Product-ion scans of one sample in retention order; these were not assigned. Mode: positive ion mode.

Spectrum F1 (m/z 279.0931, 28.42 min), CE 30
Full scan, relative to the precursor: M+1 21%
strong (>30%): 213.2944 279.0926
medium (5-30%): 51.0862 85.1508 90.1521 102.5776 120.5627 124.0418 175.4618 190.6645 203.5282 206.2963 213.2792 213.3081 214.6374 215.9159

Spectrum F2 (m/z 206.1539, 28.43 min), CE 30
strong (>30%): 206.1537
medium (5-30%): 73.9693 179.9534

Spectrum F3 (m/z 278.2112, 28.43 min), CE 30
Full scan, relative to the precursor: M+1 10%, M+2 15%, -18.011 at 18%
strong (>30%): 278.2102
medium (5-30%): 57.9197 92.8705 159.9653 212.8256

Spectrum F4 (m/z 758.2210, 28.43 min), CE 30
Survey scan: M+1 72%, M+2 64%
strong (>30%): 93.8775 134.0187 139.9627 208.9802 299.0610 302.7861 341.6791 359.0287 364.3683 460.0509 487.1941

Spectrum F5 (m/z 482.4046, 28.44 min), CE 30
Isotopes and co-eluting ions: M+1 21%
strong (>30%): 89.0601 124.9620 157.0850 302.7897
medium (5-30%): 107.9453 329.2166 342.1492

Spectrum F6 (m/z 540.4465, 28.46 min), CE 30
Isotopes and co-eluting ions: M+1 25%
strong (>30%): 89.9160 110.0658 133.0862 157.0112 292.8459 302.7878 428.8657 510.2204

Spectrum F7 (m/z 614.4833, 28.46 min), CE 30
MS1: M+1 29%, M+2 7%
strong (>30%): 50.9184 57.9208 58.9684 68.1003 83.0182 85.9166 89.0600 100.9772 133.0859 206.8569 224.0919 250.8253 275.9062 302.7875 434.6585 457.9764

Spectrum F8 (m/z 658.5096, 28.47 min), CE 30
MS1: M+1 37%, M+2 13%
strong (>30%): 89.0600 100.0631 133.0116 133.0858 141.0253 302.7867 329.9455 348.8407 389.2632 453.4995

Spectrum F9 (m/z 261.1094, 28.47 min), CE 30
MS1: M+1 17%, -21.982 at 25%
strong (>30%): 192.0828 261.1094
medium (5-30%): 111.9476 139.8647 168.9106 214.1472 231.0562

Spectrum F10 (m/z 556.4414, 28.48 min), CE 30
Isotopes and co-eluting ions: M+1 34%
strong (>30%): 100.0408 192.9882 214.8468 293.2463 297.7949 302.7919 360.8282 392.8379
medium (5-30%): 53.0180 58.0517 58.9001 59.9964 89.9448

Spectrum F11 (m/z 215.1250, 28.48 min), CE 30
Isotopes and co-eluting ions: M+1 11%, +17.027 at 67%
strong (>30%): 215.1252
medium (5-30%): 160.8240 167.0410

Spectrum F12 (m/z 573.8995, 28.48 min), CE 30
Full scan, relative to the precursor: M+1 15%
strong (>30%): 68.9226 89.8792 114.1124 178.0632 302.7934 432.2038 508.3512

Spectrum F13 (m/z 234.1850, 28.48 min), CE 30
strong (>30%): 234.1849
medium (5-30%): 80.8968 97.0006 105.8964 126.9441 159.0451 186.1236 190.9526 217.1068 220.9543

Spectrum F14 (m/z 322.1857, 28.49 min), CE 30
strong (>30%): 65.0112 83.0155 112.1413 122.9317 166.1085 167.0066 214.1583 250.7958 302.7915

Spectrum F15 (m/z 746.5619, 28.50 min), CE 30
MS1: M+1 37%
strong (>30%): 62.0866 94.1251 133.0858 134.1338 137.9496 302.7818 302.7991 337.9562

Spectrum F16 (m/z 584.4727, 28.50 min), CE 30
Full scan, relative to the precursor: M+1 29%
strong (>30%): 87.0158 89.0600 133.0859 173.8646 198.0508 242.1449 246.9325 298.7312 316.2454 422.6971 471.2767

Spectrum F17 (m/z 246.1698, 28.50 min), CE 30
strong (>30%): 61.9881 87.1045 132.0057 213.9444 213.9568 231.2266 234.2765

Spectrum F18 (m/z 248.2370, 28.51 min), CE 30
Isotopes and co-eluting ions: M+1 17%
strong (>30%): 248.2369
medium (5-30%): 51.5963 60.7875 103.6414 131.2986 214.6326 214.6445

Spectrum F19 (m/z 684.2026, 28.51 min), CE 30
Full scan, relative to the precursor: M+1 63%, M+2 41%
strong (>30%): 62.0909 64.9102 171.1057 230.7618 271.8369 302.7976 606.3146 648.5380 677.5729
medium (5-30%): 218.8936 220.8200 264.2148 392.7426 583.4953

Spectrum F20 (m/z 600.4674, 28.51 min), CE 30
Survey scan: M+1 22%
strong (>30%): 61.9765 106.8493 133.0853 139.0362 139.8382 175.8063 302.7985 342.0316 392.6576 434.3724 528.2831 597.3892

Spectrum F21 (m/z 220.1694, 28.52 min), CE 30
strong (>30%): 220.1691
medium (5-30%): 56.0416 61.9749

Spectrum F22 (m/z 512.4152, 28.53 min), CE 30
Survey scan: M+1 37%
strong (>30%): 210.8884 210.9087 213.1702 213.1798 213.1898 302.7963
medium (5-30%): 74.0414 86.8937 110.1109 113.1260 201.1799 224.9517 285.7344 428.3330 474.5001

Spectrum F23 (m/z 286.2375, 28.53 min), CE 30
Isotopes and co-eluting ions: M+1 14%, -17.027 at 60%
strong (>30%): 52.9123 59.9848 74.1082 82.0735 96.0393 159.9544 190.1351

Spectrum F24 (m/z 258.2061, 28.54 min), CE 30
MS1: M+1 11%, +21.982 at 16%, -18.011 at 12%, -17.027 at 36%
strong (>30%): 80.0527 159.9501 160.1906 166.2113 192.7991

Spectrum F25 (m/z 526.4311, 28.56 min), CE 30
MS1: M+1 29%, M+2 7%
strong (>30%): 89.0601 133.0855 214.8120 349.7563 412.9180
medium (5-30%): 97.1241 101.1350 145.8279 160.9689 272.7979 281.7472 288.8638 329.3544 429.9798 514.6229

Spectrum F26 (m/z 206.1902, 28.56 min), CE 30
strong (>30%): 206.1899
medium (5-30%): 58.0627 126.0403 188.1061

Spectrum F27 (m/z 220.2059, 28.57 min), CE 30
strong (>30%): 220.2055
medium (5-30%): 62.9248 115.8440 134.9919 154.0633 202.1226

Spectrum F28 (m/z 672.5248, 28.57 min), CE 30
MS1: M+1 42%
strong (>30%): 76.9881 95.1078 133.0856 205.7872 214.2109 241.7789 287.1807 433.8470 557.7531

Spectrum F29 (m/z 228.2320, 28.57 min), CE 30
strong (>30%): 149.0595 228.2315
medium (5-30%): 91.8810 109.0645 119.8363 163.9644 205.0394

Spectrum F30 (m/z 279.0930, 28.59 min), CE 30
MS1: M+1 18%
strong (>30%): 279.0928
medium (5-30%): 62.0286 145.8624 149.0230 159.9638 186.8416

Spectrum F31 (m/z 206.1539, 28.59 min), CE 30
strong (>30%): 206.1536
medium (5-30%): 153.0341 186.0442 188.1068
weak (<5%): 52.0418 79.0477 120.0929 153.8477

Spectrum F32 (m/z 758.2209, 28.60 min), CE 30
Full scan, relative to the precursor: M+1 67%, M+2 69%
strong (>30%): 78.0975 82.0662 99.0977 190.1184 229.0600 283.8091 297.8497 299.0615 302.7784 302.7997 367.7703 481.7455 484.4067 587.9406

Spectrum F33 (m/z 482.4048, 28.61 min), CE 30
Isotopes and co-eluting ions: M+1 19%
strong (>30%): 54.0816 76.0856 89.0602 104.0785 113.9166 128.1173 133.0856 211.0223 211.0566 271.2260 273.0755 375.8054 458.5229

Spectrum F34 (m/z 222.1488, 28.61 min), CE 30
strong (>30%): 222.1486
medium (5-30%): 61.9956 159.9315 190.1215 204.1746

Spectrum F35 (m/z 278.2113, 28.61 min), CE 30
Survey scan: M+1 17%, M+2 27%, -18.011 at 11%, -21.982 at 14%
strong (>30%): 278.2103
medium (5-30%): 62.0364 70.9447 71.0520 94.1075 159.9207 194.9000 227.1633 230.2720 236.1689

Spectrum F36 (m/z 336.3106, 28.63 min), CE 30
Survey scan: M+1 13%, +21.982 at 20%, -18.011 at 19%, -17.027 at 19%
strong (>30%): 61.9765 70.0299 86.0444 112.0983 119.9621 151.0959 209.0285

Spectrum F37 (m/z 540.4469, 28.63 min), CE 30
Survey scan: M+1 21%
strong (>30%): 89.0601 93.9157 214.9326 214.9446 302.7885
medium (5-30%): 75.8770

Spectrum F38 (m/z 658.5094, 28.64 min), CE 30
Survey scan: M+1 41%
strong (>30%): 89.0600 98.1351 133.0858 242.1449 249.1233 302.7937 452.3714 567.0437 619.5699 625.6425
medium (5-30%): 57.0736 61.9751

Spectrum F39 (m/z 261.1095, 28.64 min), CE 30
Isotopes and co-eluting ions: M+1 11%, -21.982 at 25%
strong (>30%): 261.1095
medium (5-30%): 75.9367 89.9789 156.1279

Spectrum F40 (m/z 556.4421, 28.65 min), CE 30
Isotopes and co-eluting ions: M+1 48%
strong (>30%): 51.9963 79.8814 89.0600 133.1230 214.8384 214.8505 277.0290 302.7938 303.0556

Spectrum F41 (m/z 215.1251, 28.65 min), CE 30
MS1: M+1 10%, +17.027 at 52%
strong (>30%): 215.1250
medium (5-30%): 124.9728 127.8551 153.9659 155.1057 156.0357 162.8299

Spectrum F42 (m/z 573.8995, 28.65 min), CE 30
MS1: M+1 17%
strong (>30%): 55.0587 73.9850 94.9323 175.1613 226.8972 236.1630 302.7956 339.4103 356.1163 543.1653

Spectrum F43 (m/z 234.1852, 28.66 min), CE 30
strong (>30%): 234.1848
medium (5-30%): 54.0574 88.0638 155.1346 164.8144 207.0956 217.1067

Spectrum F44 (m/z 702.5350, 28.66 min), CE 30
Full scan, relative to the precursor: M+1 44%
strong (>30%): 210.7962 210.8103 302.7879
medium (5-30%): 89.0601 123.9803 133.0856 151.9677 157.1617 210.7859 246.0110 349.7354 404.0091 445.6541

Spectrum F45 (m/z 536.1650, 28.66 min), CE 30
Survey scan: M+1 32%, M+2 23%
strong (>30%): 61.9512 90.9625 101.8836 107.8531 113.0649 167.0553 262.1687 299.9616 347.0977 373.1677 428.8521 469.3223

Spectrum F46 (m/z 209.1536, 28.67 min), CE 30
strong (>30%): 84.9601 209.1532
medium (5-30%): 53.0377 56.9009 57.0304 73.8964 94.9139 102.8632 159.9480 161.8437

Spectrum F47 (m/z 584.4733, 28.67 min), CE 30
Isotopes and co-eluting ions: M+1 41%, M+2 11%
strong (>30%): 62.9882 89.0602 89.0737 101.0409 129.8663 133.0858 152.0748 160.9202 172.8231 247.8868 302.7809 302.8006 344.0607 354.3471 399.1713 415.4837 441.8507 568.0604

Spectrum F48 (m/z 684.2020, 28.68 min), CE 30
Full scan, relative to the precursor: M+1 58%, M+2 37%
strong (>30%): 64.0645 154.9489 233.2045 302.7976 410.3615 638.7272

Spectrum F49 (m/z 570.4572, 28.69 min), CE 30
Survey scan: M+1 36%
strong (>30%): 58.0091 62.0918 89.0600 93.9827 133.0856 224.1252 302.7812 302.8009 308.8600

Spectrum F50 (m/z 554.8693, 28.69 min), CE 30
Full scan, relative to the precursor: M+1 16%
strong (>30%): 56.9491 93.1309 214.7619 275.0663 276.2605 302.7955

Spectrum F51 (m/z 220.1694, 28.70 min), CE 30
strong (>30%): 220.1692
medium (5-30%): 70.9679 86.0921 126.0850 153.9916 202.1223 214.0015 214.0128

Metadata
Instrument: Thermo Q Exactive HF-X Orbitrap
Preparation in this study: Cells treated 24 h, MTBE/methanol lipid extraction with SPLASH LIPIDOMIX internal standard; reversed phase C30 LC, Q Exactive HF-X, polarity switching, MS 200-1400 m/z.
Run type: pooled QC
Method: data-dependent MS2, positive mode
Sample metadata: material: Hep3B Cells; chromatography: Reversed phase; Thermo Accucore C30 (150 x 2.1mm,2.6um)
Title: Hep3B PNPLA3 wild type and PNPLA3(I148M) lipidomics
